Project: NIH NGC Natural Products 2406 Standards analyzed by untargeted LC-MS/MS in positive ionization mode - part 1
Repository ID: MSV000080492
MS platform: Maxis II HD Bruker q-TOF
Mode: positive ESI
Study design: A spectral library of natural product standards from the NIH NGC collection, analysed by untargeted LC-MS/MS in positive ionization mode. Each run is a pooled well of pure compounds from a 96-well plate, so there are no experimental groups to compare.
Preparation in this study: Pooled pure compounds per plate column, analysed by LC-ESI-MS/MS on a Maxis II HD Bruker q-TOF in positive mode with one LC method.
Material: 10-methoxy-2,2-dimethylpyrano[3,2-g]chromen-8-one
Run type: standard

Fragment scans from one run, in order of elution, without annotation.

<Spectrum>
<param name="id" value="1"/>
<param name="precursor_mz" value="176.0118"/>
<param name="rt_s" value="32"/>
<peaks>
<Peak mz="95.0106" ab="1000"/>
<Peak mz="104.0161" ab="391"/>
<Peak mz="86.0058" ab="326"/>
<Peak mz="96.0071" ab="176"/>
<Peak mz="86.9942" ab="161"/>
<Peak mz="146.0114" ab="117"/>
<Peak mz="116.0070" ab="113"/>
<Peak mz="107.0040" ab="111"/>
<Peak mz="107.9921" ab="80"/>
<Peak mz="125.0114" ab="62"/>
</peaks>
</Spectrum>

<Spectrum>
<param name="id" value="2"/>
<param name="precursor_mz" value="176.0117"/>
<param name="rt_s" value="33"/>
<peaks>
<Peak mz="95.0107" ab="1000"/>
<Peak mz="116.0075" ab="446"/>
<Peak mz="86.0062" ab="350"/>
<Peak mz="104.0153" ab="347"/>
<Peak mz="96.0014" ab="261"/>
<Peak mz="146.0086" ab="226"/>
<Peak mz="86.9956" ab="123"/>
<Peak mz="77.0002" ab="115"/>
<Peak mz="107.0012" ab="64"/>
<Peak mz="109.9954" ab="57"/>
</peaks>
</Spectrum>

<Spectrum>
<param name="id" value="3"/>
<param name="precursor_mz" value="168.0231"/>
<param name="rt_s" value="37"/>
<peaks>
<Peak mz="102.0009" ab="1000"/>
<Peak mz="108.0200" ab="927"/>
<Peak mz="100.0025" ab="658"/>
<Peak mz="100.9955" ab="330"/>
<Peak mz="87.0257" ab="314"/>
<Peak mz="139.9968" ab="314"/>
<Peak mz="109.0157" ab="306"/>
<Peak mz="111.0044" ab="269"/>
<Peak mz="91.9887" ab="252"/>
<Peak mz="131.0085" ab="234"/>
</peaks>
</Spectrum>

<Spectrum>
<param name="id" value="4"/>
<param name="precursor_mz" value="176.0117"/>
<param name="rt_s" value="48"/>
<peaks>
<Peak mz="95.0116" ab="1000"/>
<Peak mz="104.0161" ab="392"/>
<Peak mz="125.0127" ab="356"/>
<Peak mz="86.0055" ab="270"/>
<Peak mz="116.0077" ab="190"/>
<Peak mz="96.0013" ab="125"/>
<Peak mz="146.0105" ab="94"/>
<Peak mz="108.9993" ab="60"/>
<Peak mz="97.9962" ab="55"/>
<Peak mz="86.9945" ab="49"/>
</peaks>
</Spectrum>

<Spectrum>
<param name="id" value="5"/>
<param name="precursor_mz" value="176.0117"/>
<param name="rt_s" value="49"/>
<peaks>
<Peak mz="95.0118" ab="1000"/>
<Peak mz="104.0159" ab="549"/>
<Peak mz="86.0068" ab="534"/>
<Peak mz="146.0086" ab="224"/>
<Peak mz="116.0093" ab="221"/>
<Peak mz="86.9897" ab="182"/>
<Peak mz="96.0058" ab="119"/>
<Peak mz="125.0082" ab="89"/>
<Peak mz="105.0192" ab="67"/>
<Peak mz="136.9986" ab="59"/>
</peaks>
</Spectrum>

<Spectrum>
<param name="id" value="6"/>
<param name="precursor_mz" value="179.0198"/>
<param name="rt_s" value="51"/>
<peaks>
<Peak mz="101.0040" ab="1000"/>
<Peak mz="140.0097" ab="285"/>
<Peak mz="159.0049" ab="245"/>
<Peak mz="142.9716" ab="177"/>
<Peak mz="97.0067" ab="106"/>
<Peak mz="88.9898" ab="90"/>
<Peak mz="144.9733" ab="52"/>
<Peak mz="160.9840" ab="36"/>
</peaks>
</Spectrum>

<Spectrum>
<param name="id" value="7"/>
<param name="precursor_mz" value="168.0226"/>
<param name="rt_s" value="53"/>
<peaks>
<Peak mz="100.0038" ab="1000"/>
<Peak mz="101.9986" ab="945"/>
<Peak mz="101.0087" ab="752"/>
<Peak mz="108.0186" ab="683"/>
<Peak mz="110.0110" ab="474"/>
<Peak mz="109.0061" ab="471"/>
<Peak mz="120.9831" ab="288"/>
<Peak mz="133.9894" ab="280"/>
<Peak mz="138.9776" ab="246"/>
<Peak mz="88.0129" ab="242"/>
</peaks>
</Spectrum>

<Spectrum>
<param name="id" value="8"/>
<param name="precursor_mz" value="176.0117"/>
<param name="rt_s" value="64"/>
<peaks>
<Peak mz="95.0094" ab="1000"/>
<Peak mz="104.0152" ab="471"/>
<Peak mz="86.0047" ab="289"/>
<Peak mz="116.0065" ab="285"/>
<Peak mz="95.9985" ab="185"/>
<Peak mz="125.0109" ab="140"/>
<Peak mz="86.9934" ab="111"/>
<Peak mz="107.0041" ab="82"/>
<Peak mz="76.9969" ab="69"/>
<Peak mz="105.0079" ab="66"/>
</peaks>
</Spectrum>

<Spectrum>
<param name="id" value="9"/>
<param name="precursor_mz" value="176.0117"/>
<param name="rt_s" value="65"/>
<peaks>
<Peak mz="95.0093" ab="1000"/>
<Peak mz="104.0149" ab="372"/>
<Peak mz="86.0052" ab="349"/>
<Peak mz="86.9961" ab="197"/>
<Peak mz="116.0059" ab="95"/>
<Peak mz="76.9988" ab="72"/>
<Peak mz="107.0024" ab="65"/>
<Peak mz="105.0121" ab="56"/>
<Peak mz="125.0113" ab="52"/>
<Peak mz="95.9995" ab="38"/>
</peaks>
</Spectrum>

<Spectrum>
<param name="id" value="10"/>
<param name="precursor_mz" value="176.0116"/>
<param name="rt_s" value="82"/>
<peaks>
<Peak mz="95.0093" ab="1000"/>
<Peak mz="86.0042" ab="626"/>
<Peak mz="116.0061" ab="370"/>
<Peak mz="104.0152" ab="225"/>
<Peak mz="86.9945" ab="156"/>
<Peak mz="95.9980" ab="94"/>
<Peak mz="76.9969" ab="93"/>
<Peak mz="146.0071" ab="92"/>
<Peak mz="118.9968" ab="81"/>
<Peak mz="94.9087" ab="72"/>
</peaks>
</Spectrum>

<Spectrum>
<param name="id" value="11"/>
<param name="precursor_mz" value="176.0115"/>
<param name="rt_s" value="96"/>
<peaks>
<Peak mz="95.0095" ab="1000"/>
<Peak mz="104.0155" ab="361"/>
<Peak mz="116.0064" ab="354"/>
<Peak mz="86.0049" ab="132"/>
<Peak mz="86.9948" ab="73"/>
<Peak mz="108.9954" ab="67"/>
<Peak mz="104.0468" ab="58"/>
<Peak mz="86.0397" ab="54"/>
<Peak mz="125.0123" ab="39"/>
<Peak mz="77.9913" ab="37"/>
</peaks>
</Spectrum>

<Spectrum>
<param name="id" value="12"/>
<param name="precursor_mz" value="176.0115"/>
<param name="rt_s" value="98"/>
<peaks>
<Peak mz="95.0103" ab="1000"/>
<Peak mz="104.0140" ab="382"/>
<Peak mz="116.0074" ab="339"/>
<Peak mz="86.0056" ab="237"/>
<Peak mz="96.0008" ab="148"/>
<Peak mz="76.9996" ab="95"/>
<Peak mz="126.0078" ab="70"/>
<Peak mz="125.0074" ab="54"/>
<Peak mz="85.9735" ab="45"/>
<Peak mz="117.0057" ab="41"/>
</peaks>
</Spectrum>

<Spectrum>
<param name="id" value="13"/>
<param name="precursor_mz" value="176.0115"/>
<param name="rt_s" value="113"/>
<peaks>
<Peak mz="95.0100" ab="1000"/>
<Peak mz="104.0146" ab="633"/>
<Peak mz="116.0066" ab="218"/>
<Peak mz="86.0055" ab="166"/>
<Peak mz="125.0120" ab="129"/>
<Peak mz="107.0015" ab="107"/>
<Peak mz="146.0102" ab="101"/>
<Peak mz="87.9975" ab="82"/>
<Peak mz="95.9998" ab="77"/>
<Peak mz="74.9773" ab="72"/>
</peaks>
</Spectrum>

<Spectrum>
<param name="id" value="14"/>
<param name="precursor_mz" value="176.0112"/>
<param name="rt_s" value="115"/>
<peaks>
<Peak mz="95.0107" ab="1000"/>
<Peak mz="116.0068" ab="368"/>
<Peak mz="104.0155" ab="264"/>
<Peak mz="86.0045" ab="233"/>
<Peak mz="146.0084" ab="137"/>
<Peak mz="107.0025" ab="67"/>
<Peak mz="105.0131" ab="64"/>
<Peak mz="102.9559" ab="59"/>
<Peak mz="125.0091" ab="46"/>
<Peak mz="156.9864" ab="43"/>
</peaks>
</Spectrum>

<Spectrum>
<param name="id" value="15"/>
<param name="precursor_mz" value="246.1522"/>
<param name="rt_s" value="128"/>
<peaks>
<Peak mz="246.1499" ab="1000"/>
<Peak mz="173.0857" ab="504"/>
<Peak mz="186.0928" ab="105"/>
<Peak mz="158.0610" ab="104"/>
<Peak mz="144.0816" ab="73"/>
<Peak mz="132.0581" ab="66"/>
<Peak mz="172.0773" ab="63"/>
<Peak mz="160.0752" ab="62"/>
<Peak mz="130.0654" ab="56"/>
<Peak mz="228.1431" ab="38"/>
</peaks>
</Spectrum>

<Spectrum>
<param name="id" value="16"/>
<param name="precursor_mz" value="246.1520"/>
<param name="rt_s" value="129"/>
<peaks>
<Peak mz="246.1506" ab="1000"/>
<Peak mz="173.0854" ab="500"/>
<Peak mz="186.0911" ab="135"/>
<Peak mz="172.0795" ab="125"/>
<Peak mz="158.0633" ab="92"/>
<Peak mz="132.0611" ab="78"/>
<Peak mz="159.0671" ab="70"/>
<Peak mz="131.0515" ab="56"/>
<Peak mz="133.0602" ab="48"/>
<Peak mz="174.0928" ab="36"/>
</peaks>
</Spectrum>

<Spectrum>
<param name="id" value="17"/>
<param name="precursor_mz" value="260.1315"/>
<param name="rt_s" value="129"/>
<peaks>
<Peak mz="260.1296" ab="1000"/>
<Peak mz="173.0854" ab="436"/>
<Peak mz="242.1199" ab="224"/>
<Peak mz="200.1067" ab="204"/>
<Peak mz="131.0509" ab="197"/>
<Peak mz="187.0957" ab="120"/>
<Peak mz="159.0722" ab="111"/>
<Peak mz="243.1224" ab="108"/>
<Peak mz="186.0928" ab="82"/>
<Peak mz="184.0816" ab="75"/>
</peaks>
</Spectrum>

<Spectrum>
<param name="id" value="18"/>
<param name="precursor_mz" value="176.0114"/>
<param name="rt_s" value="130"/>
<peaks>
<Peak mz="95.0103" ab="1000"/>
<Peak mz="104.0160" ab="321"/>
<Peak mz="86.0063" ab="213"/>
<Peak mz="125.0119" ab="145"/>
<Peak mz="86.9947" ab="105"/>
<Peak mz="146.0112" ab="98"/>
<Peak mz="116.0064" ab="77"/>
<Peak mz="107.9905" ab="56"/>
<Peak mz="76.9999" ab="47"/>
<Peak mz="95.9950" ab="45"/>
</peaks>
</Spectrum>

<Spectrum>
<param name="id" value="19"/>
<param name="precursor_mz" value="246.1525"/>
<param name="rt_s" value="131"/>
<peaks>
<Peak mz="173.0838" ab="1000"/>
<Peak mz="246.1509" ab="783"/>
<Peak mz="186.0885" ab="156"/>
<Peak mz="132.0594" ab="156"/>
<Peak mz="159.0670" ab="147"/>
<Peak mz="142.0707" ab="119"/>
<Peak mz="187.0927" ab="60"/>
<Peak mz="145.0662" ab="59"/>
<Peak mz="130.0665" ab="56"/>
<Peak mz="213.1137" ab="54"/>
</peaks>
</Spectrum>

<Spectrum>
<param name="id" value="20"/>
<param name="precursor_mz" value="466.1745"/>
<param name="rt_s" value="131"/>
<peaks>
<Peak mz="91.0553" ab="1000"/>
<Peak mz="127.0403" ab="446"/>
<Peak mz="123.0451" ab="432"/>
<Peak mz="133.0292" ab="357"/>
<Peak mz="305.1014" ab="211"/>
<Peak mz="413.1200" ab="205"/>
<Peak mz="431.1340" ab="168"/>
<Peak mz="107.0493" ab="153"/>
<Peak mz="244.1339" ab="150"/>
<Peak mz="109.0297" ab="142"/>
</peaks>
</Spectrum>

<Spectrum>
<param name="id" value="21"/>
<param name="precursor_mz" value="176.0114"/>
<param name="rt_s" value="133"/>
<peaks>
<Peak mz="95.0097" ab="1000"/>
<Peak mz="104.0141" ab="501"/>
<Peak mz="116.0075" ab="355"/>
<Peak mz="86.0051" ab="285"/>
<Peak mz="125.0126" ab="151"/>
<Peak mz="146.0099" ab="98"/>
<Peak mz="96.0091" ab="46"/>
<Peak mz="77.9894" ab="40"/>
<Peak mz="105.0096" ab="36"/>
<Peak mz="108.9945" ab="34"/>
</peaks>
</Spectrum>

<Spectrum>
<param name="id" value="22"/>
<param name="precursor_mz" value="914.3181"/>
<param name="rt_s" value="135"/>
<peaks>
<Peak mz="431.1346" ab="1000"/>
<Peak mz="127.0400" ab="424"/>
<Peak mz="91.0547" ab="364"/>
<Peak mz="432.1386" ab="275"/>
<Peak mz="123.0457" ab="226"/>
<Peak mz="466.1715" ab="187"/>
<Peak mz="413.1257" ab="177"/>
<Peak mz="287.0545" ab="154"/>
<Peak mz="133.0282" ab="147"/>
<Peak mz="151.0404" ab="127"/>
</peaks>
</Spectrum>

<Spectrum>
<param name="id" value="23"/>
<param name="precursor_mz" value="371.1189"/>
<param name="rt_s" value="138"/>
<peaks>
<Peak mz="293.1033" ab="1000"/>
<Peak mz="221.0463" ab="726"/>
<Peak mz="178.0300" ab="523"/>
<Peak mz="179.0357" ab="237"/>
<Peak mz="294.1065" ab="184"/>
<Peak mz="206.0227" ab="182"/>
<Peak mz="222.0472" ab="176"/>
<Peak mz="145.0546" ab="160"/>
<Peak mz="275.1060" ab="158"/>
<Peak mz="205.0463" ab="151"/>
</peaks>
</Spectrum>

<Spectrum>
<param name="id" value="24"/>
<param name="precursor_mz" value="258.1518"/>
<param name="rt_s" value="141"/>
<peaks>
<Peak mz="258.1500" ab="1000"/>
<Peak mz="173.0849" ab="389"/>
<Peak mz="186.0905" ab="143"/>
<Peak mz="158.0601" ab="83"/>
<Peak mz="132.0579" ab="54"/>
<Peak mz="174.0890" ab="36"/>
<Peak mz="130.0676" ab="32"/>
<Peak mz="187.0956" ab="29"/>
<Peak mz="172.0759" ab="24"/>
<Peak mz="200.1095" ab="21"/>
</peaks>
</Spectrum>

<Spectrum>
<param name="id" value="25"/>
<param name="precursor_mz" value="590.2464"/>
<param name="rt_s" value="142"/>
<peaks>
<Peak mz="400.1585" ab="1000"/>
<Peak mz="147.0454" ab="573"/>
<Peak mz="400.6569" ab="334"/>
<Peak mz="419.1319" ab="270"/>
<Peak mz="437.1426" ab="189"/>
<Peak mz="210.0692" ab="78"/>
<Peak mz="292.0868" ab="76"/>
<Peak mz="219.0728" ab="58"/>
<Peak mz="235.1453" ab="57"/>
<Peak mz="148.0506" ab="57"/>
</peaks>
</Spectrum>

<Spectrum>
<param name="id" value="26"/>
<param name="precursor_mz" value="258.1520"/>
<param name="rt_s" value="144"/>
<peaks>
<Peak mz="258.1507" ab="1000"/>
<Peak mz="173.0847" ab="572"/>
<Peak mz="186.0930" ab="191"/>
<Peak mz="158.0603" ab="77"/>
<Peak mz="132.0581" ab="66"/>
<Peak mz="174.0880" ab="63"/>
<Peak mz="131.0494" ab="57"/>
<Peak mz="144.0832" ab="56"/>
<Peak mz="159.0698" ab="48"/>
<Peak mz="172.0741" ab="29"/>
</peaks>
</Spectrum>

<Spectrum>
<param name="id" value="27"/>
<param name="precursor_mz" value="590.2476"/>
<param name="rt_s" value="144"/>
<peaks>
<Peak mz="400.1578" ab="1000"/>
<Peak mz="147.0451" ab="633"/>
<Peak mz="400.6568" ab="281"/>
<Peak mz="419.1277" ab="266"/>
<Peak mz="437.1392" ab="188"/>
<Peak mz="218.1230" ab="102"/>
<Peak mz="220.0317" ab="84"/>
<Peak mz="401.1546" ab="84"/>
<Peak mz="438.1463" ab="75"/>
<Peak mz="292.0909" ab="67"/>
</peaks>
</Spectrum>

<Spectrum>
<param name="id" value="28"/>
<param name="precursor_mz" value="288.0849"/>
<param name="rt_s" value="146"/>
<peaks>
<Peak mz="270.1487" ab="1000"/>
<Peak mz="173.0845" ab="467"/>
<Peak mz="219.0733" ab="361"/>
<Peak mz="186.0945" ab="332"/>
<Peak mz="210.0701" ab="262"/>
<Peak mz="147.0471" ab="224"/>
<Peak mz="91.0565" ab="159"/>
<Peak mz="107.0381" ab="110"/>
<Peak mz="240.8910" ab="102"/>
<Peak mz="228.0818" ab="100"/>
</peaks>
</Spectrum>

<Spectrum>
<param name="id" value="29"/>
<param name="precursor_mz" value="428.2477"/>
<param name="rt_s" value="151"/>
<peaks>
<Peak mz="428.2430" ab="1000"/>
<Peak mz="186.0912" ab="494"/>
<Peak mz="173.0838" ab="471"/>
<Peak mz="410.2302" ab="382"/>
<Peak mz="392.2222" ab="376"/>
<Peak mz="187.0943" ab="183"/>
<Peak mz="314.1729" ab="162"/>
<Peak mz="296.1635" ab="154"/>
<Peak mz="200.1069" ab="117"/>
<Peak mz="411.2392" ab="109"/>
</peaks>
</Spectrum>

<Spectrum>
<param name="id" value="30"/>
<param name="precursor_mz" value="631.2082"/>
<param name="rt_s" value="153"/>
<peaks>
<Peak mz="137.0594" ab="1000"/>
<Peak mz="91.0555" ab="244"/>
<Peak mz="127.0393" ab="222"/>
<Peak mz="97.0292" ab="195"/>
<Peak mz="123.0440" ab="194"/>
<Peak mz="109.0298" ab="158"/>
<Peak mz="133.0283" ab="151"/>
<Peak mz="151.0408" ab="142"/>
<Peak mz="107.0510" ab="119"/>
<Peak mz="305.1024" ab="97"/>
</peaks>
</Spectrum>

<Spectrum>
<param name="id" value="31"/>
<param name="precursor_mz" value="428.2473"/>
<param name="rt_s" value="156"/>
<peaks>
<Peak mz="428.2421" ab="1000"/>
<Peak mz="186.0912" ab="737"/>
<Peak mz="173.0838" ab="431"/>
<Peak mz="392.2221" ab="421"/>
<Peak mz="410.2336" ab="414"/>
<Peak mz="314.1732" ab="158"/>
<Peak mz="374.2145" ab="154"/>
<Peak mz="296.1638" ab="151"/>
<Peak mz="187.0986" ab="126"/>
<Peak mz="411.2355" ab="111"/>
</peaks>
</Spectrum>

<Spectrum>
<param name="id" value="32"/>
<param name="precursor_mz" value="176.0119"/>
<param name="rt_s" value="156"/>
<peaks>
<Peak mz="95.0097" ab="1000"/>
<Peak mz="86.0048" ab="486"/>
<Peak mz="104.0150" ab="411"/>
<Peak mz="116.0079" ab="168"/>
<Peak mz="77.0002" ab="151"/>
<Peak mz="125.0098" ab="102"/>
<Peak mz="77.9877" ab="96"/>
<Peak mz="86.9959" ab="71"/>
<Peak mz="96.0012" ab="70"/>
<Peak mz="146.0087" ab="51"/>
</peaks>
</Spectrum>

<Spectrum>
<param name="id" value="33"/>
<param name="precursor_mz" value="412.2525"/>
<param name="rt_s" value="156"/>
<peaks>
<Peak mz="394.2360" ab="1000"/>
<Peak mz="186.0905" ab="721"/>
<Peak mz="376.2262" ab="460"/>
<Peak mz="173.0856" ab="352"/>
<Peak mz="412.2500" ab="310"/>
<Peak mz="395.2465" ab="268"/>
<Peak mz="187.0954" ab="265"/>
<Peak mz="322.2182" ab="193"/>
<Peak mz="366.2422" ab="171"/>
<Peak mz="200.1091" ab="98"/>
</peaks>
</Spectrum>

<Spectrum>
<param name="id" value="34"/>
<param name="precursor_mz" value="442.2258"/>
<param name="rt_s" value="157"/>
<peaks>
<Peak mz="186.0914" ab="1000"/>
<Peak mz="173.0820" ab="786"/>
<Peak mz="424.2126" ab="694"/>
<Peak mz="406.2021" ab="459"/>
<Peak mz="442.2223" ab="448"/>
<Peak mz="256.1339" ab="190"/>
<Peak mz="187.0951" ab="163"/>
<Peak mz="296.1639" ab="152"/>
<Peak mz="258.1449" ab="141"/>
<Peak mz="174.0889" ab="118"/>
</peaks>
</Spectrum>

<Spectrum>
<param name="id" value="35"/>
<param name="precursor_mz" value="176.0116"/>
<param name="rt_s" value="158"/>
<peaks>
<Peak mz="95.0098" ab="1000"/>
<Peak mz="86.0059" ab="427"/>
<Peak mz="116.0059" ab="397"/>
<Peak mz="104.0152" ab="338"/>
<Peak mz="96.0018" ab="168"/>
<Peak mz="146.0066" ab="105"/>
<Peak mz="76.9996" ab="96"/>
<Peak mz="97.0039" ab="44"/>
<Peak mz="113.0175" ab="34"/>
<Peak mz="118.0014" ab="30"/>
</peaks>
</Spectrum>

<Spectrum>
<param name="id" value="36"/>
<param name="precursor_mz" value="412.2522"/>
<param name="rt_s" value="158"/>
<peaks>
<Peak mz="186.0915" ab="1000"/>
<Peak mz="376.2269" ab="896"/>
<Peak mz="394.2367" ab="800"/>
<Peak mz="173.0838" ab="566"/>
<Peak mz="412.2465" ab="433"/>
<Peak mz="187.0995" ab="293"/>
<Peak mz="268.1703" ab="177"/>
<Peak mz="395.2388" ab="157"/>
<Peak mz="366.2413" ab="148"/>
<Peak mz="296.1621" ab="147"/>
</peaks>
</Spectrum>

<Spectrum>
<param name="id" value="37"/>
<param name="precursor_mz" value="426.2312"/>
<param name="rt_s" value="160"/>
<peaks>
<Peak mz="186.0909" ab="1000"/>
<Peak mz="426.2300" ab="868"/>
<Peak mz="173.0834" ab="578"/>
<Peak mz="390.2065" ab="416"/>
<Peak mz="408.2181" ab="384"/>
<Peak mz="258.1478" ab="228"/>
<Peak mz="200.1072" ab="157"/>
<Peak mz="187.0993" ab="156"/>
<Peak mz="364.2280" ab="114"/>
<Peak mz="409.2161" ab="91"/>
</peaks>
</Spectrum>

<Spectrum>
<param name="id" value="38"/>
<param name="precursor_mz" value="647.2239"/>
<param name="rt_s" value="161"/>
<peaks>
<Peak mz="569.2016" ab="1000"/>
<Peak mz="570.2104" ab="170"/>
<Peak mz="313.1105" ab="110"/>
<Peak mz="320.0661" ab="103"/>
<Peak mz="405.0868" ab="100"/>
<Peak mz="438.1313" ab="96"/>
<Peak mz="149.1298" ab="90"/>
<Peak mz="353.0638" ab="82"/>
<Peak mz="127.0404" ab="82"/>
<Peak mz="219.0628" ab="79"/>
</peaks>
</Spectrum>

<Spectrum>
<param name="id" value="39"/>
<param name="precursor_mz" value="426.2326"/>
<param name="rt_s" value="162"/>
<peaks>
<Peak mz="186.0901" ab="1000"/>
<Peak mz="173.0826" ab="649"/>
<Peak mz="408.2212" ab="400"/>
<Peak mz="258.1490" ab="375"/>
<Peak mz="187.0963" ab="330"/>
<Peak mz="390.2117" ab="247"/>
<Peak mz="212.1045" ab="132"/>
<Peak mz="228.1459" ab="115"/>
<Peak mz="312.1570" ab="106"/>
<Peak mz="200.1062" ab="101"/>
</peaks>
</Spectrum>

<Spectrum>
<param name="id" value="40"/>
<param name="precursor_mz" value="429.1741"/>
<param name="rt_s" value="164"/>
<peaks>
<Peak mz="107.0501" ab="1000"/>
<Peak mz="173.0844" ab="494"/>
<Peak mz="187.0928" ab="381"/>
<Peak mz="183.0816" ab="374"/>
<Peak mz="186.0916" ab="333"/>
<Peak mz="367.2493" ab="262"/>
<Peak mz="199.0757" ab="261"/>
<Peak mz="392.2196" ab="234"/>
<Peak mz="429.1713" ab="203"/>
<Peak mz="411.2357" ab="201"/>
</peaks>
</Spectrum>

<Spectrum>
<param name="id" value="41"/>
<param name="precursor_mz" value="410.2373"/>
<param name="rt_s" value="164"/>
<peaks>
<Peak mz="186.0917" ab="1000"/>
<Peak mz="410.2323" ab="890"/>
<Peak mz="392.2171" ab="729"/>
<Peak mz="173.0841" ab="657"/>
<Peak mz="187.0954" ab="343"/>
<Peak mz="374.2050" ab="272"/>
<Peak mz="364.2280" ab="172"/>
<Peak mz="200.1055" ab="150"/>
<Peak mz="394.2345" ab="141"/>
<Peak mz="375.2174" ab="139"/>
</peaks>
</Spectrum>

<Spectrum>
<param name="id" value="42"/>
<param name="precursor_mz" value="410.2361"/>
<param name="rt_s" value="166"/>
<peaks>
<Peak mz="186.0925" ab="1000"/>
<Peak mz="173.0831" ab="789"/>
<Peak mz="392.2213" ab="721"/>
<Peak mz="410.2349" ab="720"/>
<Peak mz="366.2399" ab="458"/>
<Peak mz="187.0968" ab="415"/>
<Peak mz="268.1729" ab="220"/>
<Peak mz="212.1096" ab="190"/>
<Peak mz="159.0691" ab="169"/>
<Peak mz="374.2139" ab="167"/>
</peaks>
</Spectrum>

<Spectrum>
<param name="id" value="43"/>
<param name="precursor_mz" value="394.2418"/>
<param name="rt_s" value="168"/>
<peaks>
<Peak mz="376.2269" ab="1000"/>
<Peak mz="186.0903" ab="503"/>
<Peak mz="173.0845" ab="323"/>
<Peak mz="394.2393" ab="256"/>
<Peak mz="377.2292" ab="181"/>
<Peak mz="348.2339" ab="113"/>
<Peak mz="212.1065" ab="88"/>
<Peak mz="187.0932" ab="70"/>
<Peak mz="174.0902" ab="66"/>
<Peak mz="228.1370" ab="63"/>
</peaks>
</Spectrum>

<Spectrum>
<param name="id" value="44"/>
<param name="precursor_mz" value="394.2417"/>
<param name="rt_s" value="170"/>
<peaks>
<Peak mz="186.0928" ab="1000"/>
<Peak mz="376.2296" ab="907"/>
<Peak mz="173.0853" ab="425"/>
<Peak mz="394.2378" ab="243"/>
<Peak mz="348.2277" ab="177"/>
<Peak mz="377.2271" ab="152"/>
<Peak mz="187.0976" ab="118"/>
<Peak mz="134.0614" ab="98"/>
<Peak mz="284.1634" ab="86"/>
<Peak mz="200.0863" ab="69"/>
</peaks>
</Spectrum>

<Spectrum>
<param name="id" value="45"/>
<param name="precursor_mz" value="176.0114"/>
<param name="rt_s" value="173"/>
<peaks>
<Peak mz="104.0141" ab="1000"/>
<Peak mz="95.0083" ab="838"/>
<Peak mz="86.0054" ab="681"/>
<Peak mz="125.0092" ab="656"/>
<Peak mz="116.0068" ab="610"/>
<Peak mz="77.0002" ab="349"/>
<Peak mz="146.0107" ab="206"/>
<Peak mz="96.0075" ab="179"/>
<Peak mz="117.9970" ab="161"/>
<Peak mz="95.0296" ab="147"/>
</peaks>
</Spectrum>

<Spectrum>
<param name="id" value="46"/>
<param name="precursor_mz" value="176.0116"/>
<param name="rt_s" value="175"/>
<peaks>
<Peak mz="95.0097" ab="1000"/>
<Peak mz="104.0152" ab="722"/>
<Peak mz="116.0061" ab="333"/>
<Peak mz="86.0043" ab="256"/>
<Peak mz="86.9930" ab="222"/>
<Peak mz="125.0131" ab="107"/>
<Peak mz="116.9976" ab="84"/>
<Peak mz="95.0533" ab="70"/>
<Peak mz="146.0051" ab="60"/>
<Peak mz="138.9740" ab="50"/>
</peaks>
</Spectrum>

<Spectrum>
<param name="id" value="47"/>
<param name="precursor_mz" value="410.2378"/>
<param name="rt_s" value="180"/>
<peaks>
<Peak mz="392.2212" ab="1000"/>
<Peak mz="186.0919" ab="836"/>
<Peak mz="173.0852" ab="835"/>
<Peak mz="410.2339" ab="660"/>
<Peak mz="393.2231" ab="294"/>
<Peak mz="187.0940" ab="222"/>
<Peak mz="350.2101" ab="212"/>
<Peak mz="256.1683" ab="202"/>
<Peak mz="374.2128" ab="169"/>
<Peak mz="256.1304" ab="166"/>
</peaks>
</Spectrum>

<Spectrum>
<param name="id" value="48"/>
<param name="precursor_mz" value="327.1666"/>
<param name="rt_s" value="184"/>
<peaks>
<Peak mz="79.0224" ab="1000"/>
<Peak mz="145.0990" ab="126"/>
<Peak mz="231.1449" ab="122"/>
<Peak mz="91.0549" ab="117"/>
<Peak mz="141.0732" ab="93"/>
<Peak mz="211.9675" ab="89"/>
<Peak mz="185.1361" ab="85"/>
<Peak mz="203.1424" ab="78"/>
<Peak mz="175.0790" ab="75"/>
<Peak mz="161.1306" ab="72"/>
</peaks>
</Spectrum>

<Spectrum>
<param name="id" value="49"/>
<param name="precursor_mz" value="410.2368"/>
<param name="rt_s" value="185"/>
<peaks>
<Peak mz="392.2217" ab="1000"/>
<Peak mz="410.2335" ab="866"/>
<Peak mz="173.0840" ab="565"/>
<Peak mz="186.0914" ab="462"/>
<Peak mz="352.1926" ab="349"/>
<Peak mz="393.2263" ab="318"/>
<Peak mz="187.0954" ab="184"/>
<Peak mz="364.2263" ab="144"/>
<Peak mz="374.2113" ab="116"/>
<Peak mz="324.1958" ab="110"/>
</peaks>
</Spectrum>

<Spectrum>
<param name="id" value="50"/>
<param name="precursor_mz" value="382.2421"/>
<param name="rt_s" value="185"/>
<peaks>
<Peak mz="364.2271" ab="1000"/>
<Peak mz="382.2398" ab="899"/>
<Peak mz="186.0920" ab="639"/>
<Peak mz="173.0847" ab="487"/>
<Peak mz="365.2322" ab="223"/>
<Peak mz="200.1077" ab="120"/>
<Peak mz="310.1771" ab="100"/>
<Peak mz="256.1694" ab="81"/>
<Peak mz="187.1024" ab="74"/>
<Peak mz="159.0682" ab="69"/>
</peaks>
</Spectrum>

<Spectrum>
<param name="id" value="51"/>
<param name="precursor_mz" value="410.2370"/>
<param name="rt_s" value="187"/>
<peaks>
<Peak mz="392.2228" ab="1000"/>
<Peak mz="410.2343" ab="804"/>
<Peak mz="186.0928" ab="521"/>
<Peak mz="173.0845" ab="386"/>
<Peak mz="374.2088" ab="144"/>
<Peak mz="187.0972" ab="137"/>
<Peak mz="364.2266" ab="125"/>
<Peak mz="350.2117" ab="111"/>
<Peak mz="393.2238" ab="111"/>
<Peak mz="270.1482" ab="95"/>
</peaks>
</Spectrum>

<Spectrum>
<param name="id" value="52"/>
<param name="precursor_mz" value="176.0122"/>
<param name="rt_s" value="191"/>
<peaks>
<Peak mz="95.0096" ab="1000"/>
<Peak mz="104.0150" ab="423"/>
<Peak mz="86.0058" ab="343"/>
<Peak mz="116.0069" ab="223"/>
<Peak mz="146.0075" ab="142"/>
<Peak mz="96.0073" ab="100"/>
<Peak mz="86.9953" ab="93"/>
<Peak mz="107.0037" ab="89"/>
<Peak mz="76.9997" ab="83"/>
<Peak mz="87.9986" ab="62"/>
</peaks>
</Spectrum>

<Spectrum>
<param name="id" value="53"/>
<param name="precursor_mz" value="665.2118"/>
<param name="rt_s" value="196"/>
<peaks>
<Peak mz="416.1236" ab="1000"/>
<Peak mz="281.0556" ab="535"/>
<Peak mz="259.1006" ab="414"/>
<Peak mz="305.0951" ab="255"/>
<Peak mz="257.0297" ab="237"/>
<Peak mz="272.7622" ab="211"/>
<Peak mz="337.0679" ab="193"/>
<Peak mz="243.0612" ab="192"/>
<Peak mz="227.0757" ab="185"/>
<Peak mz="272.0576" ab="184"/>
</peaks>
</Spectrum>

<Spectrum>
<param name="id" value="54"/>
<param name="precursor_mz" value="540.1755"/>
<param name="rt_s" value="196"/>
<peaks>
<Peak mz="281.0799" ab="1000"/>
<Peak mz="282.0811" ab="225"/>
<Peak mz="299.0916" ab="108"/>
<Peak mz="229.0432" ab="61"/>
<Peak mz="284.2044" ab="54"/>
<Peak mz="318.0433" ab="48"/>
<Peak mz="269.0995" ab="46"/>
<Peak mz="312.1444" ab="44"/>
<Peak mz="215.1249" ab="41"/>
<Peak mz="151.0789" ab="40"/>
</peaks>
</Spectrum>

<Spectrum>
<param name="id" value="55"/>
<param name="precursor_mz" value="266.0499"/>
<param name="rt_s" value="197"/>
<peaks>
<Peak mz="191.0217" ab="1000"/>
<Peak mz="161.0195" ab="709"/>
<Peak mz="156.0255" ab="487"/>
<Peak mz="147.0217" ab="386"/>
<Peak mz="170.0239" ab="325"/>
<Peak mz="206.0402" ab="109"/>
<Peak mz="215.0506" ab="103"/>
<Peak mz="137.0327" ab="97"/>
<Peak mz="183.0535" ab="90"/>
<Peak mz="142.0537" ab="88"/>
</peaks>
</Spectrum>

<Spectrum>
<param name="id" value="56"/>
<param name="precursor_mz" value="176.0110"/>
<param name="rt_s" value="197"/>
<peaks>
<Peak mz="95.0094" ab="1000"/>
<Peak mz="104.0149" ab="618"/>
<Peak mz="86.0050" ab="280"/>
<Peak mz="116.0078" ab="179"/>
<Peak mz="125.0138" ab="93"/>
<Peak mz="86.9933" ab="89"/>
<Peak mz="105.0143" ab="63"/>
<Peak mz="95.9988" ab="53"/>
<Peak mz="147.0069" ab="45"/>
<Peak mz="111.0220" ab="36"/>
</peaks>
</Spectrum>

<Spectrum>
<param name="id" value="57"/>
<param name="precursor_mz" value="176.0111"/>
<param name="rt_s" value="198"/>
<peaks>
<Peak mz="95.0098" ab="1000"/>
<Peak mz="104.0145" ab="479"/>
<Peak mz="86.0051" ab="376"/>
<Peak mz="116.0053" ab="158"/>
<Peak mz="125.0085" ab="89"/>
<Peak mz="86.9921" ab="86"/>
<Peak mz="95.9932" ab="70"/>
<Peak mz="118.0047" ab="64"/>
<Peak mz="146.0152" ab="61"/>
<Peak mz="77.0003" ab="58"/>
</peaks>
</Spectrum>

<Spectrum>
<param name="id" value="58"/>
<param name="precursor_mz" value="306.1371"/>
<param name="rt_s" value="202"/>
<peaks>
<Peak mz="289.1077" ab="1000"/>
<Peak mz="259.0607" ab="466"/>
<Peak mz="244.0363" ab="131"/>
<Peak mz="257.0811" ab="109"/>
<Peak mz="243.0653" ab="107"/>
<Peak mz="242.0583" ab="104"/>
<Peak mz="290.1108" ab="98"/>
<Peak mz="231.0653" ab="96"/>
<Peak mz="274.0823" ab="69"/>
<Peak mz="260.0621" ab="67"/>
</peaks>
</Spectrum>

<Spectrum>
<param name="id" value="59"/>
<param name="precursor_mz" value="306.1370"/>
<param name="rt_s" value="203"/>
<peaks>
<Peak mz="289.1080" ab="1000"/>
<Peak mz="259.0608" ab="418"/>
<Peak mz="274.0821" ab="148"/>
<Peak mz="244.0367" ab="146"/>
<Peak mz="290.1111" ab="121"/>
<Peak mz="243.0643" ab="116"/>
<Peak mz="231.0650" ab="108"/>
<Peak mz="257.0811" ab="88"/>
<Peak mz="241.0457" ab="72"/>
<Peak mz="242.0564" ab="53"/>
</peaks>
</Spectrum>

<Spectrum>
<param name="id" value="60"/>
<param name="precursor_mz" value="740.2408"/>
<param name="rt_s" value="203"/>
<peaks>
<Peak mz="461.1401" ab="1000"/>
<Peak mz="289.1081" ab="717"/>
<Peak mz="273.0726" ab="335"/>
<Peak mz="334.0409" ab="318"/>
<Peak mz="311.0739" ab="300"/>
<Peak mz="326.0965" ab="286"/>
<Peak mz="452.1334" ab="276"/>
<Peak mz="462.1372" ab="251"/>
<Peak mz="335.0933" ab="236"/>
<Peak mz="291.1222" ab="234"/>
</peaks>
</Spectrum>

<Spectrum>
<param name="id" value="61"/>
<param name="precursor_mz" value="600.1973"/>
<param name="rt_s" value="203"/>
<peaks>
<Peak mz="311.0902" ab="1000"/>
<Peak mz="312.0932" ab="218"/>
<Peak mz="329.1002" ab="181"/>
<Peak mz="330.1024" ab="91"/>
<Peak mz="313.0968" ab="23"/>
</peaks>
</Spectrum>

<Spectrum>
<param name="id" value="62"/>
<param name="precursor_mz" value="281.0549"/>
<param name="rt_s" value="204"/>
<peaks>
<Peak mz="206.0241" ab="1000"/>
<Peak mz="176.0257" ab="494"/>
<Peak mz="230.0547" ab="401"/>
<Peak mz="169.0671" ab="386"/>
<Peak mz="185.0294" ab="366"/>
<Peak mz="198.0280" ab="289"/>
<Peak mz="134.9789" ab="279"/>
<Peak mz="197.0609" ab="242"/>
<Peak mz="180.9877" ab="212"/>
<Peak mz="221.0517" ab="198"/>
</peaks>
</Spectrum>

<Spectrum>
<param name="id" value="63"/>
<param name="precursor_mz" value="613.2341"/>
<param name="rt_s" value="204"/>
<peaks>
<Peak mz="497.2201" ab="1000"/>
<Peak mz="517.1876" ab="353"/>
<Peak mz="498.2253" ab="261"/>
<Peak mz="438.1880" ab="202"/>
<Peak mz="233.0810" ab="196"/>
<Peak mz="421.1587" ab="192"/>
<Peak mz="436.1931" ab="190"/>
<Peak mz="217.0500" ab="186"/>
<Peak mz="249.1089" ab="185"/>
<Peak mz="437.1907" ab="177"/>
</peaks>
</Spectrum>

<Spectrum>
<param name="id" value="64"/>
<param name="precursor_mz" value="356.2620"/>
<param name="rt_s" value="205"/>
<peaks>
<Peak mz="338.2482" ab="1000"/>
<Peak mz="186.0922" ab="650"/>
<Peak mz="173.0833" ab="308"/>
<Peak mz="339.2529" ab="192"/>
<Peak mz="200.1086" ab="79"/>
<Peak mz="159.0698" ab="55"/>
<Peak mz="187.0987" ab="51"/>
<Peak mz="174.0883" ab="22"/>
</peaks>
</Spectrum>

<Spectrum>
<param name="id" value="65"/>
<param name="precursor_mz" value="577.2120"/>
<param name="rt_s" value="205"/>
<peaks>
<Peak mz="289.1071" ab="1000"/>
<Peak mz="288.1166" ab="334"/>
<Peak mz="290.1098" ab="181"/>
<Peak mz="259.0609" ab="143"/>
<Peak mz="257.0801" ab="125"/>
<Peak mz="274.0805" ab="93"/>
<Peak mz="173.0858" ab="35"/>
<Peak mz="353.0596" ab="27"/>
<Peak mz="470.1426" ab="25"/>
<Peak mz="229.0861" ab="25"/>
</peaks>
</Spectrum>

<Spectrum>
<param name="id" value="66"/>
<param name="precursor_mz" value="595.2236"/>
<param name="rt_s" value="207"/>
<peaks>
<Peak mz="595.2194" ab="1000"/>
<Peak mz="289.1071" ab="937"/>
<Peak mz="290.1093" ab="243"/>
<Peak mz="467.1332" ab="158"/>
<Peak mz="259.0609" ab="108"/>
<Peak mz="437.0862" ab="83"/>
<Peak mz="483.1630" ab="75"/>
<Peak mz="235.0644" ab="73"/>
<Peak mz="482.1555" ab="59"/>
<Peak mz="577.2057" ab="53"/>
</peaks>
</Spectrum>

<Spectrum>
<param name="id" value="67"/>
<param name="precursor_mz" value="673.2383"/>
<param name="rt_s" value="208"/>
<peaks>
<Peak mz="595.2162" ab="1000"/>
<Peak mz="596.2183" ab="228"/>
<Peak mz="467.1343" ab="167"/>
<Peak mz="482.1573" ab="66"/>
<Peak mz="289.1060" ab="60"/>
<Peak mz="235.0610" ab="45"/>
<Peak mz="493.1528" ab="43"/>
<Peak mz="313.1066" ab="43"/>
<Peak mz="468.1278" ab="40"/>
<Peak mz="549.2158" ab="39"/>
</peaks>
</Spectrum>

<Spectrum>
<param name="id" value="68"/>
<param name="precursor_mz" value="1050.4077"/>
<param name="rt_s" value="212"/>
<peaks>
<Peak mz="517.1846" ab="1000"/>
<Peak mz="259.0957" ab="673"/>
<Peak mz="518.1893" ab="315"/>
<Peak mz="219.1008" ab="160"/>
<Peak mz="205.0495" ab="141"/>
<Peak mz="260.0984" ab="62"/>
<Peak mz="421.1296" ab="61"/>
<Peak mz="519.1885" ab="39"/>
<Peak mz="489.1967" ab="37"/>
<Peak mz="227.0700" ab="37"/>
</peaks>
</Spectrum>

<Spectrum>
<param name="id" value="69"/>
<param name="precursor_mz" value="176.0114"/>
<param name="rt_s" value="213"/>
<peaks>
<Peak mz="95.0097" ab="1000"/>
<Peak mz="104.0155" ab="299"/>
<Peak mz="86.0056" ab="287"/>
<Peak mz="116.0061" ab="191"/>
<Peak mz="95.9983" ab="102"/>
<Peak mz="86.9943" ab="70"/>
<Peak mz="125.0088" ab="67"/>
<Peak mz="146.0054" ab="55"/>
<Peak mz="116.9987" ab="49"/>
<Peak mz="77.9891" ab="46"/>
</peaks>
</Spectrum>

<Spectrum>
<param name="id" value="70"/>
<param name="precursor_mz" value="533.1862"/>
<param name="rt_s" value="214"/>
<peaks>
<Peak mz="259.0973" ab="1000"/>
<Peak mz="533.1785" ab="866"/>
<Peak mz="517.1844" ab="677"/>
<Peak mz="221.0471" ab="631"/>
<Peak mz="515.1683" ab="556"/>
<Peak mz="205.0489" ab="476"/>
<Peak mz="299.1262" ab="292"/>
<Peak mz="313.1437" ab="283"/>
<Peak mz="244.0671" ab="229"/>
<Peak mz="241.0863" ab="195"/>
</peaks>
</Spectrum>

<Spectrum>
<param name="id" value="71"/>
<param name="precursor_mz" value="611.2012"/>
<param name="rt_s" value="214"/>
<peaks>
<Peak mz="533.1849" ab="1000"/>
<Peak mz="515.1669" ab="601"/>
<Peak mz="271.0969" ab="427"/>
<Peak mz="313.1454" ab="381"/>
<Peak mz="534.1813" ab="343"/>
<Peak mz="323.1297" ab="246"/>
<Peak mz="221.0465" ab="225"/>
<Peak mz="516.1785" ab="224"/>
<Peak mz="257.0779" ab="210"/>
<Peak mz="515.0983" ab="155"/>
</peaks>
</Spectrum>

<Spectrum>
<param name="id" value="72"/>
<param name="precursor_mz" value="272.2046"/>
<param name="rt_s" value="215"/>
<peaks>
<Peak mz="272.2011" ab="1000"/>
<Peak mz="159.0658" ab="380"/>
<Peak mz="173.0739" ab="206"/>
<Peak mz="172.0779" ab="189"/>
<Peak mz="79.0199" ab="105"/>
<Peak mz="109.1035" ab="76"/>
<Peak mz="255.1427" ab="72"/>
<Peak mz="206.9816" ab="51"/>
</peaks>
</Spectrum>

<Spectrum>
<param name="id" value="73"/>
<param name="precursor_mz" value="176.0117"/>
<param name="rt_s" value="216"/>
<peaks>
<Peak mz="95.0109" ab="1000"/>
<Peak mz="116.0065" ab="736"/>
<Peak mz="104.0147" ab="649"/>
<Peak mz="86.0048" ab="566"/>
<Peak mz="146.0098" ab="282"/>
<Peak mz="86.9930" ab="272"/>
<Peak mz="105.0175" ab="242"/>
<Peak mz="76.9988" ab="153"/>
<Peak mz="96.0014" ab="138"/>
<Peak mz="103.9948" ab="134"/>
</peaks>
</Spectrum>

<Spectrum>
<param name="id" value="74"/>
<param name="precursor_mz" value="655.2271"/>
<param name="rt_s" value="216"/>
<peaks>
<Peak mz="577.2104" ab="1000"/>
<Peak mz="289.1066" ab="474"/>
<Peak mz="578.2092" ab="271"/>
<Peak mz="249.1138" ab="204"/>
<Peak mz="290.1073" ab="187"/>
<Peak mz="235.0650" ab="162"/>
<Peak mz="481.1519" ab="149"/>
<Peak mz="355.1516" ab="120"/>
<Peak mz="259.0561" ab="115"/>
<Peak mz="577.1317" ab="86"/>
</peaks>
</Spectrum>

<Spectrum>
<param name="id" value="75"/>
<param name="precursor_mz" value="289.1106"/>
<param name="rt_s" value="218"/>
<peaks>
<Peak mz="289.1076" ab="1000"/>
<Peak mz="188.0479" ab="286"/>
<Peak mz="257.0846" ab="278"/>
<Peak mz="259.0591" ab="271"/>
<Peak mz="274.0856" ab="227"/>
<Peak mz="186.0674" ab="195"/>
<Peak mz="233.0479" ab="177"/>
<Peak mz="204.9662" ab="166"/>
<Peak mz="209.1312" ab="140"/>
<Peak mz="168.0597" ab="136"/>
</peaks>
</Spectrum>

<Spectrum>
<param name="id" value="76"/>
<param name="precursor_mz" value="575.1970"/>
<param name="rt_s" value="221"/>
<peaks>
<Peak mz="575.1912" ab="1000"/>
<Peak mz="353.1397" ab="854"/>
<Peak mz="323.0905" ab="624"/>
<Peak mz="235.0551" ab="332"/>
<Peak mz="269.0843" ab="194"/>
<Peak mz="321.1165" ab="181"/>
<Peak mz="301.1097" ab="176"/>
<Peak mz="533.1512" ab="160"/>
<Peak mz="338.1229" ab="150"/>
<Peak mz="329.1347" ab="130"/>
</peaks>
</Spectrum>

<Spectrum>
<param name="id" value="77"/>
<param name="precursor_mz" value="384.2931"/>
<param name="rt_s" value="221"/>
<peaks>
<Peak mz="366.2806" ab="1000"/>
<Peak mz="186.0909" ab="261"/>
<Peak mz="367.2847" ab="222"/>
<Peak mz="173.0850" ab="201"/>
<Peak mz="187.0995" ab="51"/>
<Peak mz="200.1082" ab="48"/>
<Peak mz="174.0878" ab="46"/>
<Peak mz="384.2920" ab="46"/>
<Peak mz="159.0663" ab="30"/>
<Peak mz="134.0606" ab="28"/>
</peaks>
</Spectrum>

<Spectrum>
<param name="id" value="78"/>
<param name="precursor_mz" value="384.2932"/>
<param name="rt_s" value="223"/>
<peaks>
<Peak mz="366.2815" ab="1000"/>
<Peak mz="186.0924" ab="171"/>
<Peak mz="367.2848" ab="138"/>
<Peak mz="173.0838" ab="78"/>
<Peak mz="187.0972" ab="53"/>
<Peak mz="200.1091" ab="21"/>
<Peak mz="174.0898" ab="21"/>
</peaks>
</Spectrum>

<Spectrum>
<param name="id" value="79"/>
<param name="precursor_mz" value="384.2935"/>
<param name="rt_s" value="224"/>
<peaks>
<Peak mz="366.2806" ab="1000"/>
<Peak mz="186.0923" ab="302"/>
<Peak mz="173.0844" ab="217"/>
<Peak mz="367.2840" ab="180"/>
<Peak mz="187.0972" ab="54"/>
<Peak mz="200.1074" ab="48"/>
</peaks>
</Spectrum>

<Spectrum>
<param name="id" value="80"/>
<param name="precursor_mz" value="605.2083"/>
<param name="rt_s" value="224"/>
<peaks>
<Peak mz="301.1084" ab="1000"/>
<Peak mz="587.1928" ab="876"/>
<Peak mz="588.1948" ab="239"/>
<Peak mz="533.1514" ab="151"/>
<Peak mz="534.1522" ab="136"/>
<Peak mz="557.1392" ab="132"/>
<Peak mz="270.0901" ab="130"/>
<Peak mz="269.0816" ab="129"/>
<Peak mz="302.1143" ab="124"/>
<Peak mz="535.1616" ab="122"/>
</peaks>
</Spectrum>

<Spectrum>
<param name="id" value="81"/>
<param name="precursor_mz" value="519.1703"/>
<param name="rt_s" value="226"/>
<peaks>
<Peak mz="501.1572" ab="1000"/>
<Peak mz="285.0764" ab="736"/>
<Peak mz="473.1623" ab="661"/>
<Peak mz="303.0877" ab="601"/>
<Peak mz="502.1608" ab="241"/>
<Peak mz="443.1154" ab="176"/>
<Peak mz="474.1671" ab="122"/>
<Peak mz="457.1339" ab="113"/>
<Peak mz="233.0807" ab="89"/>
<Peak mz="304.0916" ab="84"/>
</peaks>
</Spectrum>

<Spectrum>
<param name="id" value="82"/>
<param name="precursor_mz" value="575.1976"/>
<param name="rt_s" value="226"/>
<peaks>
<Peak mz="353.1393" ab="1000"/>
<Peak mz="323.0924" ab="541"/>
<Peak mz="575.1959" ab="536"/>
<Peak mz="235.0619" ab="358"/>
<Peak mz="329.1413" ab="207"/>
<Peak mz="324.0989" ab="156"/>
<Peak mz="513.1138" ab="124"/>
<Peak mz="269.0797" ab="123"/>
<Peak mz="338.1134" ab="120"/>
<Peak mz="354.1415" ab="109"/>
</peaks>
</Spectrum>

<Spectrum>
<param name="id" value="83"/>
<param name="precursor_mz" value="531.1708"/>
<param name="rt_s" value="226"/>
<peaks>
<Peak mz="233.0813" ab="1000"/>
<Peak mz="531.1660" ab="674"/>
<Peak mz="271.0964" ab="513"/>
<Peak mz="218.0585" ab="111"/>
<Peak mz="234.0874" ab="97"/>
<Peak mz="253.0859" ab="88"/>
<Peak mz="272.0997" ab="82"/>
<Peak mz="256.0726" ab="75"/>
<Peak mz="173.0601" ab="72"/>
<Peak mz="145.0662" ab="64"/>
</peaks>
</Spectrum>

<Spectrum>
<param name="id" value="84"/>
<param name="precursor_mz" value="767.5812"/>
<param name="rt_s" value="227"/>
<peaks>
<Peak mz="366.2798" ab="1000"/>
<Peak mz="367.2812" ab="205"/>
<Peak mz="384.2926" ab="107"/>
<Peak mz="385.2950" ab="22"/>
<Peak mz="366.3712" ab="22"/>
</peaks>
</Spectrum>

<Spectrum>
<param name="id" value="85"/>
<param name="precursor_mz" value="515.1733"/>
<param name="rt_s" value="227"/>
<peaks>
<Peak mz="515.1727" ab="1000"/>
<Peak mz="457.1382" ab="204"/>
<Peak mz="271.1052" ab="154"/>
<Peak mz="120.0598" ab="133"/>
<Peak mz="383.1624" ab="126"/>
<Peak mz="441.1352" ab="112"/>
<Peak mz="440.3062" ab="111"/>
<Peak mz="350.0927" ab="96"/>
<Peak mz="342.1371" ab="91"/>
<Peak mz="197.0594" ab="87"/>
</peaks>
</Spectrum>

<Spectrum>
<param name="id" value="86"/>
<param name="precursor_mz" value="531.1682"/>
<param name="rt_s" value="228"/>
<peaks>
<Peak mz="219.0291" ab="1000"/>
<Peak mz="313.1432" ab="361"/>
<Peak mz="233.0812" ab="313"/>
<Peak mz="311.1280" ab="299"/>
<Peak mz="531.1733" ab="274"/>
<Peak mz="513.1511" ab="188"/>
<Peak mz="222.0194" ab="141"/>
<Peak mz="267.0727" ab="83"/>
<Peak mz="204.0032" ab="83"/>
<Peak mz="253.0891" ab="75"/>
</peaks>
</Spectrum>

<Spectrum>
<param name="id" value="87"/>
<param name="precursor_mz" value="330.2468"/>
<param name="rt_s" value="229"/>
<peaks>
<Peak mz="330.2462" ab="1000"/>
<Peak mz="174.0550" ab="702"/>
<Peak mz="175.0576" ab="145"/>
<Peak mz="160.0402" ab="141"/>
<Peak mz="198.0956" ab="110"/>
<Peak mz="171.0458" ab="109"/>
<Peak mz="266.0986" ab="102"/>
<Peak mz="189.0849" ab="98"/>
<Peak mz="160.0793" ab="94"/>
<Peak mz="124.1091" ab="83"/>
</peaks>
</Spectrum>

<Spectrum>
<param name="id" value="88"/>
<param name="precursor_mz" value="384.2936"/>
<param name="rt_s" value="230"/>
<peaks>
<Peak mz="366.2805" ab="1000"/>
<Peak mz="173.0845" ab="341"/>
<Peak mz="186.0920" ab="333"/>
<Peak mz="367.2829" ab="196"/>
<Peak mz="187.0975" ab="83"/>
<Peak mz="174.0877" ab="49"/>
<Peak mz="159.0698" ab="38"/>
<Peak mz="200.1079" ab="27"/>
</peaks>
</Spectrum>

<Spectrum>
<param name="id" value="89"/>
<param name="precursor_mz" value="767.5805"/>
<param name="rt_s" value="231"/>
<peaks>
<Peak mz="366.2814" ab="1000"/>
<Peak mz="383.2760" ab="584"/>
<Peak mz="382.2756" ab="396"/>
<Peak mz="384.2819" ab="277"/>
<Peak mz="367.2857" ab="226"/>
<Peak mz="186.0922" ab="152"/>
<Peak mz="366.2358" ab="133"/>
<Peak mz="385.2982" ab="126"/>
<Peak mz="187.1076" ab="117"/>
<Peak mz="382.2334" ab="84"/>
</peaks>
</Spectrum>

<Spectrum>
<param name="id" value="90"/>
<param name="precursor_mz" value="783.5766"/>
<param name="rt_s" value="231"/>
<peaks>
<Peak mz="382.2741" ab="1000"/>
<Peak mz="383.2807" ab="699"/>
<Peak mz="404.2536" ab="410"/>
<Peak mz="366.2833" ab="384"/>
<Peak mz="384.2909" ab="146"/>
<Peak mz="173.0847" ab="136"/>
<Peak mz="186.0909" ab="122"/>
<Peak mz="298.1841" ab="90"/>
<Peak mz="326.2125" ab="87"/>
<Peak mz="367.2843" ab="80"/>
</peaks>
</Spectrum>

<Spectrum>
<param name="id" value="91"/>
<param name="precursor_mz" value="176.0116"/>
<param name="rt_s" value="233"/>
<peaks>
<Peak mz="95.0101" ab="1000"/>
<Peak mz="104.0125" ab="504"/>
<Peak mz="86.0046" ab="446"/>
<Peak mz="125.0126" ab="147"/>
<Peak mz="146.0083" ab="147"/>
<Peak mz="116.0052" ab="147"/>
<Peak mz="77.9940" ab="118"/>
<Peak mz="86.9940" ab="102"/>
<Peak mz="126.0038" ab="101"/>
<Peak mz="99.0048" ab="98"/>
</peaks>
</Spectrum>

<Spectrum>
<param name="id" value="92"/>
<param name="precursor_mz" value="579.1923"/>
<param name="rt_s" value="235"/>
<peaks>
<Peak mz="315.0841" ab="1000"/>
<Peak mz="561.1782" ab="982"/>
<Peak mz="333.0898" ab="722"/>
<Peak mz="534.1899" ab="277"/>
<Peak mz="300.0619" ab="240"/>
<Peak mz="533.1846" ab="206"/>
<Peak mz="316.0910" ab="182"/>
<Peak mz="562.1765" ab="152"/>
<Peak mz="245.0804" ab="138"/>
<Peak mz="351.0912" ab="136"/>
</peaks>
</Spectrum>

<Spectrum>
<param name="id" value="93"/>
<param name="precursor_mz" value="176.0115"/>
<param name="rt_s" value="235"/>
<peaks>
<Peak mz="95.0097" ab="1000"/>
<Peak mz="86.0054" ab="298"/>
<Peak mz="95.9993" ab="191"/>
<Peak mz="104.0139" ab="142"/>
<Peak mz="116.0080" ab="140"/>
<Peak mz="146.0085" ab="90"/>
<Peak mz="77.9894" ab="59"/>
<Peak mz="86.9942" ab="59"/>
<Peak mz="117.0057" ab="47"/>
<Peak mz="94.9738" ab="44"/>
</peaks>
</Spectrum>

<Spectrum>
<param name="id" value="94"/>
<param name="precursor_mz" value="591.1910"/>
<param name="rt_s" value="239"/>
<peaks>
<Peak mz="591.1855" ab="1000"/>
<Peak mz="301.1042" ab="476"/>
<Peak mz="263.0897" ab="457"/>
<Peak mz="561.1447" ab="150"/>
<Peak mz="355.0831" ab="135"/>
<Peak mz="233.0459" ab="86"/>
<Peak mz="264.1010" ab="82"/>
<Peak mz="269.0823" ab="76"/>
<Peak mz="327.0862" ab="75"/>
<Peak mz="270.0874" ab="72"/>
</peaks>
</Spectrum>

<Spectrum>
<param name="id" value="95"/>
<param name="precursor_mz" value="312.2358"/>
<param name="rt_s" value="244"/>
<peaks>
<Peak mz="312.2348" ab="1000"/>
<Peak mz="184.0773" ab="281"/>
<Peak mz="198.0923" ab="128"/>
<Peak mz="185.0837" ab="84"/>
<Peak mz="212.1083" ab="79"/>
<Peak mz="186.0914" ab="69"/>
<Peak mz="159.0699" ab="43"/>
<Peak mz="226.1225" ab="31"/>
<Peak mz="199.0991" ab="24"/>
<Peak mz="173.0841" ab="16"/>
</peaks>
</Spectrum>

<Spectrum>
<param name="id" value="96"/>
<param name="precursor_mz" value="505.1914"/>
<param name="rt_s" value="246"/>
<peaks>
<Peak mz="271.0991" ab="1000"/>
<Peak mz="253.0886" ab="343"/>
<Peak mz="272.1049" ab="103"/>
<Peak mz="299.0940" ab="90"/>
<Peak mz="256.0713" ab="73"/>
<Peak mz="225.0949" ab="46"/>
<Peak mz="243.1026" ab="45"/>
<Peak mz="228.0773" ab="34"/>
<Peak mz="183.0800" ab="30"/>
<Peak mz="271.0270" ab="24"/>
</peaks>
</Spectrum>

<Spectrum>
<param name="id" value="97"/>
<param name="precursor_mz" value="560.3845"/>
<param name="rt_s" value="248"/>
<peaks>
<Peak mz="103.0415" ab="1000"/>
<Peak mz="560.3874" ab="631"/>
<Peak mz="247.2116" ab="552"/>
<Peak mz="175.1004" ab="412"/>
<Peak mz="121.0666" ab="405"/>
<Peak mz="147.0815" ab="315"/>
<Peak mz="131.0713" ab="286"/>
<Peak mz="285.1723" ab="247"/>
<Peak mz="417.2197" ab="245"/>
<Peak mz="291.2372" ab="243"/>
</peaks>
</Spectrum>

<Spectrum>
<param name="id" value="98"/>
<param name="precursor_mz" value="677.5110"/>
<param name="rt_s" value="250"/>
<peaks>
<Peak mz="364.2662" ab="1000"/>
<Peak mz="314.2500" ab="832"/>
<Peak mz="365.2702" ab="214"/>
<Peak mz="315.2538" ab="150"/>
<Peak mz="186.0925" ab="88"/>
<Peak mz="173.0840" ab="68"/>
<Peak mz="187.0990" ab="33"/>
</peaks>
</Spectrum>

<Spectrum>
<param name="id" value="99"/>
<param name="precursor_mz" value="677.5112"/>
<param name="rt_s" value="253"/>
<peaks>
<Peak mz="364.2641" ab="1000"/>
<Peak mz="314.2485" ab="889"/>
<Peak mz="365.2676" ab="195"/>
<Peak mz="315.2518" ab="187"/>
<Peak mz="186.0912" ab="104"/>
<Peak mz="173.0845" ab="61"/>
<Peak mz="187.0976" ab="28"/>
<Peak mz="366.2672" ab="22"/>
</peaks>
</Spectrum>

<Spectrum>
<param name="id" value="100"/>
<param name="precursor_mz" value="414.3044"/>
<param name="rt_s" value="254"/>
<peaks>
<Peak mz="330.2424" ab="1000"/>
<Peak mz="312.2318" ab="638"/>
<Peak mz="414.3009" ab="631"/>
<Peak mz="331.2470" ab="179"/>
<Peak mz="173.0829" ab="172"/>
<Peak mz="313.2339" ab="164"/>
<Peak mz="186.0914" ab="164"/>
<Peak mz="336.2296" ab="110"/>
<Peak mz="340.2604" ab="68"/>
<Peak mz="200.1061" ab="30"/>
</peaks>
</Spectrum>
